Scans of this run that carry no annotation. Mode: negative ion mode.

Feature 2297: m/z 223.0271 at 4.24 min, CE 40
major: 59.014 141.017
minor: 201.071 202.079 203.087 223.028

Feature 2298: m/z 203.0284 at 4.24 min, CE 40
major: 61.988 201.071
minor: 59.014 100.995 118.052 164.806

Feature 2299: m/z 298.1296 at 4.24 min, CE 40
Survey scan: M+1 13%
major: 201.071 202.079 203.087
minor: 151.076 298.130

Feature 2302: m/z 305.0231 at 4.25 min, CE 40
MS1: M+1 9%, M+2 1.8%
major: 201.072 202.079 203.087
minor: 59.014 60.017 61.018 81.089 141.017 143.021 202.980

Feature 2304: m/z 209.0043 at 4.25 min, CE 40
major: 201.072 202.079 203.087
minor: 59.014 61.989 121.030 124.008 127.002 136.114 202.976

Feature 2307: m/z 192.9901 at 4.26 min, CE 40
major: 61.989 95.222 130.004 170.489

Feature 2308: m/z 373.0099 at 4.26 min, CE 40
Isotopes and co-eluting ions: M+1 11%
major: 201.072 202.079 203.087
minor: 52.995 59.014 105.139 110.870 127.002 141.017 202.054

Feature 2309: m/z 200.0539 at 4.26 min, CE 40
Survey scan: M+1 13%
major: 70.023 74.025 118.051 159.120 164.084

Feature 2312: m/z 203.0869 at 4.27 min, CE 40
major: 201.072 203.087
minor: 59.014 61.988 66.424 118.051 133.713 169.735 201.093

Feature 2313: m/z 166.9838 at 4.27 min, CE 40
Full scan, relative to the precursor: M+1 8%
major: 57.036 68.515 72.644 148.973 166.985

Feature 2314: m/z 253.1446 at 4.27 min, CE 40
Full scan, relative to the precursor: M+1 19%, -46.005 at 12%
major: 201.071 202.079 203.087
minor: 70.028 115.100 197.036 201.049 202.978 215.145

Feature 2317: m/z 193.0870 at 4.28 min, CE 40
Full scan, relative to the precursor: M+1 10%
major: 193.087
minor: 50.135 52.697 60.817 61.626 88.767 96.041

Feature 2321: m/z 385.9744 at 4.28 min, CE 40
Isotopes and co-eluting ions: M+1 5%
major: 201.072 202.079 203.087
minor: 180.863 198.862 219.083

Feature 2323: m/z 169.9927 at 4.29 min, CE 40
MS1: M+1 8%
major: 52.499 55.994

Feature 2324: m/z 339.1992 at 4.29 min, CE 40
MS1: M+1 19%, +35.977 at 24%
major: 201.072 202.079 203.087
minor: 183.012 184.234 315.962 339.200

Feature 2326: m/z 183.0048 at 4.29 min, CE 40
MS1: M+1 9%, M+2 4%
major: 58.356 69.697 83.314 144.498 183.005

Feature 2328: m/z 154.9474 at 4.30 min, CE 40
major: 52.104 135.017 148.921

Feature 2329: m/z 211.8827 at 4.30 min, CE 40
major: 126.905 201.071 202.079 203.087
minor: 86.029 97.050 146.098 202.980 203.053

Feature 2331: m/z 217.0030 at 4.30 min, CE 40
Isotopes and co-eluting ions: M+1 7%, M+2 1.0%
major: 201.071 202.079 203.087
minor: 59.014 60.017 135.996 175.994 202.979 213.061

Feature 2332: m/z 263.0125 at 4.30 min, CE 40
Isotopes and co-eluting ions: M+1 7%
major: 201.072 202.079 203.087
minor: 59.014 98.906 137.883 141.017 145.958 202.103 222.042

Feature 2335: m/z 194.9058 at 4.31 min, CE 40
major: 51.127 59.004 59.246 92.459 99.788

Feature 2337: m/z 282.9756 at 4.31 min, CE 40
major: 201.071 202.079 203.087
minor: 53.959 76.919 107.844 201.022 201.049

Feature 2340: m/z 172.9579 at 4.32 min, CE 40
major: 59.014 87.009 138.152 156.904 156.945

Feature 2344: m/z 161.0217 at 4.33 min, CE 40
major: 66.010 116.929 161.022

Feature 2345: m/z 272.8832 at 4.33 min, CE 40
major: 201.071 202.079 203.087
minor: 116.929

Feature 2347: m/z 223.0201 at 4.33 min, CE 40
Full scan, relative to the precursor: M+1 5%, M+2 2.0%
major: 201.072 202.079 203.087
minor: 59.014 68.931 141.097 155.833 203.052

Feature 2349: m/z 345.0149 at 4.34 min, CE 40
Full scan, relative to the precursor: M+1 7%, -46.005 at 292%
major: 201.071 202.079 203.087
minor: 59.014 75.968 141.017 202.056 214.124 316.667

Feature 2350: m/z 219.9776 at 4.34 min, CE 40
major: 201.071 202.079 203.087
minor: 61.988 91.982 135.031

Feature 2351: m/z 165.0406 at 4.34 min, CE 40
major: 53.539 67.633 87.096 100.740 121.030 165.041

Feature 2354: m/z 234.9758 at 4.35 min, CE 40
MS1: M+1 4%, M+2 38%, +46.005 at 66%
major: 201.072 202.079 203.087
minor: 59.014 116.929 202.978

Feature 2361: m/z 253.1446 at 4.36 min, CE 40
major: 201.072 202.079 203.087
minor: 53.985

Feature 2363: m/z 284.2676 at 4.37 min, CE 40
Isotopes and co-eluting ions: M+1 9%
major: 201.072 202.079 203.087
minor: 61.988 119.086 147.813 201.890 284.268

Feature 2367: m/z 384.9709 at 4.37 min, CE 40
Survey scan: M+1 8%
major: 201.071 202.079 203.087
minor: 255.904

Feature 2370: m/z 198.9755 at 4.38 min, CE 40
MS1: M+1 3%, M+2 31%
major: 75.719 81.196 127.306 168.774

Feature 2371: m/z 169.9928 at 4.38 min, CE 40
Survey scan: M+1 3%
major: 88.250 116.135

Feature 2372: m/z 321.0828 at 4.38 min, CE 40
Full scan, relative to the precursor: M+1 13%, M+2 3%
major: 201.072 202.079 203.087
minor: 59.014 97.007 116.973 141.017 321.085

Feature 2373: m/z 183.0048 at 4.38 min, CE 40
major: 52.464 70.514 99.109 108.412 153.753 183.005

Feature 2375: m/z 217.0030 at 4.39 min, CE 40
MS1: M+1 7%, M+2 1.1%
major: 201.072 202.079 203.087
minor: 59.014 60.017 175.995 184.143 201.031

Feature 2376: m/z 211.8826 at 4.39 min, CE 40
major: 201.071 202.079 203.087
minor: 79.023 126.905 202.056 202.977

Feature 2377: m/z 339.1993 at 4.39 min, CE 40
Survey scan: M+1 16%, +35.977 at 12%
major: 201.072 202.079 203.087
minor: 183.013 202.978 203.051 319.792 339.200

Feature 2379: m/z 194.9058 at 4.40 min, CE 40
major: 54.930 61.989 88.022 177.896

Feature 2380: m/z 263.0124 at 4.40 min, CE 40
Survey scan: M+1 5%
major: 201.072 202.079 203.087
minor: 59.014 65.086 133.151 202.979

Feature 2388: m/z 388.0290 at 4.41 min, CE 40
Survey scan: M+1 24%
major: 201.071 202.079 203.087
minor: 59.014 141.018 142.020 207.078

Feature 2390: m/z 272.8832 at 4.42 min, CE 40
major: 201.072 202.079 203.087
minor: 116.929 118.003

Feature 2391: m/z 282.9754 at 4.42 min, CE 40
major: 201.071 202.079 203.087
minor: 59.014 203.049

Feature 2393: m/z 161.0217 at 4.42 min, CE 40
major: 84.235 109.412 116.929 145.027 161.022

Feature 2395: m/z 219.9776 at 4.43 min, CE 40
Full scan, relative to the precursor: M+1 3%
major: 61.988 201.071 202.079 203.087
minor: 103.075 135.029 202.976 203.051

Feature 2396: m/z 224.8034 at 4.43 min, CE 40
major: 201.071 202.079 203.087
minor: 126.906 224.804

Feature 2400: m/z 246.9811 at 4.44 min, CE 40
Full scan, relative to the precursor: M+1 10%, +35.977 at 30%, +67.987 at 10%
major: 201.072 202.079 203.087
minor: 51.930 59.014 161.929

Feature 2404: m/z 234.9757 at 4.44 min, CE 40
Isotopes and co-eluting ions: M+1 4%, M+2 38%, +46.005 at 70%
major: 201.072 202.079 203.087
minor: 59.014 116.929 193.804 201.911 203.053 203.060 232.927

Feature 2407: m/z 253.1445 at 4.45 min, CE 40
major: 201.071 202.079 203.088
minor: 107.953 163.063 163.843

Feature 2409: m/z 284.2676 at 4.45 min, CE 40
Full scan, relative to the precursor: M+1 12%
major: 201.072 202.079 203.087
minor: 61.989 83.114 159.181 167.830 220.143 284.267

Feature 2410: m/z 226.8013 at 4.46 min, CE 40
major: 201.071 202.079 203.087
minor: 117.965 126.905 226.801

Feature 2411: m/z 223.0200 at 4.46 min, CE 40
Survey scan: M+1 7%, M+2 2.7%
major: 201.071 202.079 203.087
minor: 59.014 132.946 174.943 202.977 214.833

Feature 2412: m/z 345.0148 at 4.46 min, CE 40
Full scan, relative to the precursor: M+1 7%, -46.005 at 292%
major: 201.071 202.079 203.087
minor: 59.014 104.003 141.018 203.052 208.121

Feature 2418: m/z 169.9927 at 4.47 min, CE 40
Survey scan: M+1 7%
major: 58.183 76.712 80.201 160.357

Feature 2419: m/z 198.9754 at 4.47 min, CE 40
major: 53.457 58.232 67.279 67.599 69.293

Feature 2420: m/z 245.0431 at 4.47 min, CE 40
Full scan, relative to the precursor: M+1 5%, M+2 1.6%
major: 78.959 201.071 202.079 203.087
minor: 93.123 152.996 171.007 223.190 228.018 245.043

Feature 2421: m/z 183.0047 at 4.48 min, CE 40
major: 69.552 80.386 120.323 183.006

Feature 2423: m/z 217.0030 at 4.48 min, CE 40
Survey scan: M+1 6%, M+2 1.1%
major: 201.071 202.079 203.087
minor: 52.904 59.014 60.017 166.868 175.996 191.222 202.979

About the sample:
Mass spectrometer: Thermo Orbitrap Exploris 120
Sample: run type: pooled QC; method: QC scan range m/z 150-400; material: Colon; chromatography: HILIC; Atlantis Premier BEH Z-HILIC Column (2.1 × 100 mm, 1.7 μm)
Project: Untargeted metabolomics of the colon tissues from TIGARf/f mice and TIGARf/fVil1-Cre mice
